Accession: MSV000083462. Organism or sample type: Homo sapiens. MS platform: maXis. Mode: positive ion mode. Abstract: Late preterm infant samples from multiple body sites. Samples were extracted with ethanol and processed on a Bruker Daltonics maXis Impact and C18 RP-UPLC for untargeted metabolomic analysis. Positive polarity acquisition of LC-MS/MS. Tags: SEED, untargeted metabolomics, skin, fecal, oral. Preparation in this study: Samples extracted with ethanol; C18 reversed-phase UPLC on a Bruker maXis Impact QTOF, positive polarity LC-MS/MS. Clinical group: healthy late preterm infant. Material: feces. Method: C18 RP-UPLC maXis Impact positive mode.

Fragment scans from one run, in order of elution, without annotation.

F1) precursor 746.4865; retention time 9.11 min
[746.4879, 999]
[744.4885, 47]
[743.4864, 43]
[698.9857, 59]
[698.4982, 54]
[365.1398, 40]
[184.0742, 169]
[144.0778, 55]
[133.0858, 43]

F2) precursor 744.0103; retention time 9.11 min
[744.0025, 350]
[742.5004, 262]
[742.4459, 302]
[699.4873, 431]
[698.9756, 391]
[698.4828, 571]
[337.1126, 330]
[260.2383, 720]
[188.1049, 612]
[184.0728, 999]
[177.1148, 754]
[133.0879, 836]

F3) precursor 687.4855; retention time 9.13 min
[685.9656, 92]
[685.4672, 277]
[684.9645, 501]
[684.4609, 560]
[679.4577, 78]
[621.4235, 112]
[620.4109, 59]
[619.4077, 60]
[563.3802, 150]
[561.3672, 121]
[505.3366, 115]
[503.3238, 206]
[447.2989, 139]
[446.2868, 53]
[445.2836, 230]
[389.2542, 68]
[388.2378, 68]
[387.2363, 231]
[369.2278, 72]
[331.2148, 98]
[329.1958, 103]
[313.2005, 53]
[311.1844, 155]
[289.2030, 54]
[233.1757, 106]
[231.1616, 58]
[185.1200, 112]
[175.1336, 162]
[173.1189, 132]
[157.1266, 103]
[156.0955, 73]
[117.0927, 239]
[115.0766, 999]
[99.0838, 69]
[97.0660, 118]
[81.0345, 70]

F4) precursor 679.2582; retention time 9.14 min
[677.4533, 103]
[367.1456, 31]
[366.1446, 224]
[365.1395, 999]
[338.1111, 103]
[337.1081, 494]
[175.1358, 32]
[117.0916, 40]

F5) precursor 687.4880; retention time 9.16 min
[685.9691, 86]
[685.4630, 350]
[684.9644, 673]
[684.4608, 999]
[661.9655, 34]
[661.4560, 34]
[505.3402, 32]
[503.3257, 38]
[445.2811, 43]
[311.1840, 40]
[175.1375, 32]
[117.0914, 55]
[115.0771, 159]

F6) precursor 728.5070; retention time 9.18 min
[728.5068, 999]
[726.4864, 6]
[725.9850, 16]
[725.4755, 42]
[725.4128, 5]
[724.9734, 66]
[680.4642, 7]
[679.4607, 13]
[621.4218, 19]
[603.4148, 6]
[564.3872, 7]
[563.3818, 31]
[561.3744, 5]
[506.3419, 7]
[505.3418, 23]
[447.2956, 32]
[429.2904, 6]
[390.2556, 5]
[389.2560, 25]
[371.2415, 8]
[331.2032, 9]
[313.2006, 17]
[291.2203, 6]
[273.1883, 6]
[233.1754, 14]
[215.1477, 8]
[186.1258, 15]
[184.0761, 9]
[175.1332, 28]
[157.1223, 11]
[157.1056, 12]
[117.0916, 36]
[99.0822, 6]

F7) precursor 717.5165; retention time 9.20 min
[680.4768, 96]
[679.4701, 317]
[622.4292, 175]
[621.4246, 491]
[564.3864, 177]
[563.3822, 556]
[561.3646, 108]
[545.3722, 102]
[506.3421, 178]
[505.3373, 680]
[503.3227, 117]
[448.2979, 125]
[447.2952, 796]
[445.2826, 95]
[429.2884, 95]
[390.2574, 181]
[389.2553, 783]
[371.2418, 166]
[331.2132, 283]
[313.2014, 320]
[291.2206, 82]
[255.1606, 103]
[233.1754, 327]
[215.1641, 87]
[215.1450, 83]
[186.1254, 321]
[175.1347, 663]
[157.1220, 312]
[157.1042, 207]
[137.1071, 83]
[117.0921, 999]
[115.0763, 253]
[108.0878, 91]
[99.0819, 177]
[87.0466, 95]
[81.0330, 113]

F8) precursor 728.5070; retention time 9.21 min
[728.5059, 999]
[725.9828, 9]
[725.4850, 16]
[724.9764, 27]
[680.4725, 5]
[679.4716, 15]
[622.4224, 7]
[621.4222, 29]
[564.3868, 11]
[563.3810, 24]
[506.3423, 10]
[505.3391, 27]
[503.3191, 6]
[448.3013, 11]
[447.2979, 30]
[429.2844, 7]
[390.2602, 6]
[389.2561, 27]
[371.2472, 6]
[331.2126, 10]
[313.1995, 13]
[255.1583, 7]
[233.1737, 8]
[215.1471, 9]
[186.1235, 14]
[184.0730, 5]
[175.1336, 20]
[157.1218, 10]
[157.1045, 15]
[117.0922, 36]
[99.0816, 7]
[81.0315, 5]

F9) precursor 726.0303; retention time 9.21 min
[724.4736, 908]
[723.3997, 402]
[680.4704, 132]
[679.4650, 248]
[622.4308, 143]
[621.4261, 495]
[564.3799, 139]
[563.3807, 555]
[561.3708, 106]
[506.3382, 211]
[505.3422, 627]
[503.3273, 135]
[448.3074, 125]
[447.2964, 740]
[390.2607, 144]
[389.2541, 628]
[387.2357, 94]
[371.2393, 97]
[331.2148, 263]
[313.1991, 314]
[233.1764, 325]
[215.1465, 161]
[186.1254, 489]
[176.1344, 112]
[175.1343, 999]
[157.1222, 255]
[157.1056, 478]
[117.0918, 944]
[115.0773, 185]
[99.0828, 169]

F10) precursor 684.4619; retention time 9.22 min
[684.4606, 999]
[682.4514, 14]
[681.9533, 40]
[681.4523, 102]
[680.9474, 102]
[680.4551, 19]
[679.4703, 13]
[662.4575, 15]
[661.4608, 63]
[621.4296, 16]
[563.3797, 19]
[533.3333, 12]
[505.3438, 12]
[475.3002, 12]
[447.2934, 18]
[417.2459, 19]
[399.2378, 11]
[389.2622, 16]
[367.1473, 33]
[366.1417, 71]
[365.1408, 39]
[339.1147, 24]
[338.1109, 29]
[337.1076, 28]
[295.0098, 20]
[145.0882, 10]
[117.0904, 22]
[115.0754, 27]
[99.0815, 14]
[87.0453, 38]

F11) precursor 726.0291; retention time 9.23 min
[724.4744, 806]
[723.3968, 213]
[680.4712, 190]
[679.4670, 373]
[622.4315, 167]
[621.4238, 409]
[564.3866, 218]
[563.3802, 649]
[506.3418, 185]
[505.3377, 788]
[503.3266, 116]
[448.3019, 172]
[447.2959, 898]
[429.2810, 142]
[390.2605, 105]
[389.2544, 713]
[371.2426, 157]
[331.2134, 379]
[313.2011, 235]
[291.2194, 140]
[255.1587, 129]
[244.1687, 144]
[233.1768, 374]
[215.1482, 265]
[186.1252, 496]
[175.1338, 708]
[157.1049, 423]
[117.0924, 999]
[115.0766, 215]
[108.0877, 105]
[99.0817, 128]
[87.0427, 109]

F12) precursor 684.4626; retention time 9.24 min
[684.4617, 999]
[681.9528, 52]
[681.4468, 128]
[680.9498, 204]
[680.4535, 32]
[679.4699, 23]
[661.9669, 30]
[661.4659, 54]
[621.4294, 25]
[563.3881, 19]
[389.2514, 25]
[367.1471, 108]
[366.1413, 115]
[365.1415, 85]
[341.1948, 19]
[339.1102, 34]
[338.1106, 64]
[337.1084, 70]
[264.2645, 26]
[200.1279, 26]
[115.0759, 62]
[87.0469, 33]
